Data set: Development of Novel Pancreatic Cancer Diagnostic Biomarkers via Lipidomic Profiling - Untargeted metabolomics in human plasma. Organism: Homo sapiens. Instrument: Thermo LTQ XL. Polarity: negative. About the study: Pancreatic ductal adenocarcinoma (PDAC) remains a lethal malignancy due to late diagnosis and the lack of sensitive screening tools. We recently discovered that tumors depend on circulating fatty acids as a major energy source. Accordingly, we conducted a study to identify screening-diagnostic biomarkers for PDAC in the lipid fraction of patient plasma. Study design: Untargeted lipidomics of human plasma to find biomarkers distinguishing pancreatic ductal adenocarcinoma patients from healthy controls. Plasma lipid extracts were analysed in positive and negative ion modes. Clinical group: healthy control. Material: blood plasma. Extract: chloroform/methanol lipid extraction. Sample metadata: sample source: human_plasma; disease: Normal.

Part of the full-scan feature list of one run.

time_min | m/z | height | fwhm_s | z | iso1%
9.34 | 638.570 | 2.3e4 | 9 | - | -
9.51 | 306.918 | 1.3e4 | 12 | - | -
9.51 | 157.011 | 1.2e4 | 13 | - | -
9.51 | 104.954 | 1.1e4 | 6 | - | -
9.53 | 170.944 | 1.1e4 | 7 | - | -
9.58 | 664.585 | 2.2e4 | 10 | - | -
9.64 | 690.600 | 2.7e4 | 11 | 1 | 44
9.64 | 157.011 | 1.0e4 | 9 | - | -
9.71 | 817.638 | 2.9e4 | 13 | 1 | 57
9.79 | 306.918 | 1.1e4 | 6 | - | -
9.81 | 828.653 | 1.4e4 | 7 | - | -
9.98 | 843.656 | 4.8e4 | 14 | 1 | 54
10.12 | 157.011 | 1.3e4 | 26 | - | -
10.15 | 112.985 | 5.7e5 | 64 | 1 | 2
10.16 | 129.975 | 1.3e4 | 16 | - | -
10.18 | 238.931 | 3.2e4 | 19 | - | -
10.21 | 248.959 | 2.1e5 | 58 | - | -
10.21 | 180.972 | 1.6e5 | 61 | - | -
10.21 | 316.946 | 1.1e5 | 22 | - | -
10.21 | 102.957 | 3.9e4 | 58 | - | -
10.21 | 170.944 | 1.6e4 | 15 | - | -
10.21 | 104.954 | 1.3e4 | 16 | - | -
10.22 | 384.933 | 4.4e4 | 18 | - | -
10.22 | 306.918 | 2.2e4 | 17 | - | -
10.22 | 452.921 | 1.7e4 | 11 | - | -
10.25 | 174.955 | 2.4e4 | 35 | - | -
10.27 | 242.943 | 1.3e4 | 6 | - | -
10.32 | 158.978 | 3.7e4 | 42 | - | -
10.42 | 678.600 | 1.9e4 | 8 | - | -
10.44 | 831.654 | 6.4e4 | 18 | 1 | 49
10.44 | 232.987 | 1.6e4 | 18 | - | -
10.44 | 102.975 | 1.3e4 | 7 | - | -
10.44 | 250.144 | 1.3e4 | 18 | - | -
10.44 | 206.988 | 1.1e4 | 10 | - | -
10.52 | 110.984 | 4.3e4 | 33 | - | -
10.52 | 128.974 | 4.3e4 | 20 | - | -
10.52 | 859.678 | 1.1e4 | 13 | - | -
10.61 | 218.971 | 1.7e4 | 82 | - | -
10.81 | 857.670 | 7.1e4 | 38 | 1 | 53
10.81 | 118.992 | 1.9e4 | 205 | - | -
10.81 | 343.993 | 1.2e4 | 22 | - | -
10.97 | 666.600 | 9.1e4 | 12 | 1 | 44
10.97 | 692.615 | 7.8e4 | 10 | 1 | 45
10.97 | 91.004 | 3.8e4 | 7 | - | -
11.12 | 343.993 | 1.5e4 | 8 | - | -
11.18 | 104.954 | 1.6e4 | 18 | - | -
11.21 | 91.004 | 1.4e4 | 6 | - | -
11.22 | 384.933 | 5.4e4 | 26 | - | -
11.22 | 306.918 | 2.6e4 | 28 | - | -
11.22 | 452.921 | 2.1e4 | 18 | - | -
11.22 | 129.975 | 1.6e4 | 16 | - | -
11.24 | 170.944 | 1.8e4 | 21 | - | -
11.30 | 242.942 | 1.5e4 | 15 | - | -
11.36 | 693.620 | 2.3e4 | 13 | - | -
11.43 | 118.992 | 1.7e4 | 39 | - | -
11.51 | 91.004 | 2.2e4 | 17 | - | -
11.53 | 845.670 | 5.8e4 | 18 | 1 | 49
11.53 | 110.984 | 2.4e4 | 18 | - | -
11.53 | 218.971 | 1.7e4 | 18 | - | -
11.61 | 856.684 | 1.4e4 | 7 | - | -
11.85 | 452.920 | 3.3e4 | 44 | - | -
11.85 | 170.944 | 2.4e4 | 51 | - | -
11.85 | 240.928 | 1.7e4 | 39 | - | -
11.95 | 238.931 | 5.3e4 | 49 | - | -
11.97 | 680.616 | 5.8e4 | 15 | 1 | 46
11.97 | 670.587 | 2.0e4 | 8 | - | -
12.08 | 384.933 | 7.4e4 | 48 | - | -
12.09 | 248.959 | 3.0e5 | 54 | - | -
12.09 | 316.946 | 1.7e5 | 50 | - | -
12.09 | 306.918 | 4.0e4 | 47 | - | -
12.09 | 104.954 | 2.2e4 | 46 | - | -
12.09 | 242.942 | 2.0e4 | 46 | - | -
12.11 | 129.975 | 2.0e4 | 51 | - | -
12.12 | 374.905 | 1.8e4 | 40 | - | -
12.18 | 102.957 | 5.9e4 | 52 | - | -
12.24 | 113.989 | 1.6e4 | 11 | - | -
12.55 | 110.984 | 2.8e4 | 22 | - | -
12.55 | 128.975 | 2.2e4 | 40 | - | -
12.63 | 859.686 | 6.6e4 | 21 | 1 | 54
12.66 | 218.971 | 1.8e4 | 24 | - | -
12.66 | 118.992 | 1.5e4 | 25 | - | -
12.67 | 91.004 | 1.8e4 | 17 | - | -
12.75 | 113.989 | 1.5e4 | 16 | - | -
13.07 | 240.928 | 2.0e4 | 19 | - | -
13.12 | 684.603 | 3.9e4 | 19 | - | -
13.16 | 694.631 | 1.4e5 | 17 | 1 | 44
13.69 | 128.975 | 1.8e4 | 31 | - | -
14.25 | 128.975 | 1.7e4 | 3 | - | -
14.53 | 104.954 | 2.8e4 | 245 | - | -
14.63 | 128.975 | 1.9e4 | 6 | - | -
14.78 | 128.975 | 1.7e4 | 7 | - | -
15.02 | 128.975 | 2.0e4 | 35 | - | -
16.28 | 128.975 | 2.2e4 | 80 | - | -
17.00 | 170.944 | 3.4e4 | 266 | - | -
17.00 | 240.928 | 2.5e4 | 230 | - | -
17.09 | 139.007 | 2.6e4 | 19 | - | -
17.10 | 374.905 | 2.9e4 | 266 | - | -
17.26 | 343.993 | 3.1e4 | 16 | - | -
17.45 | 384.933 | 1.9e5 | 24 | - | -
17.45 | 452.921 | 7.7e4 | 23 | - | -
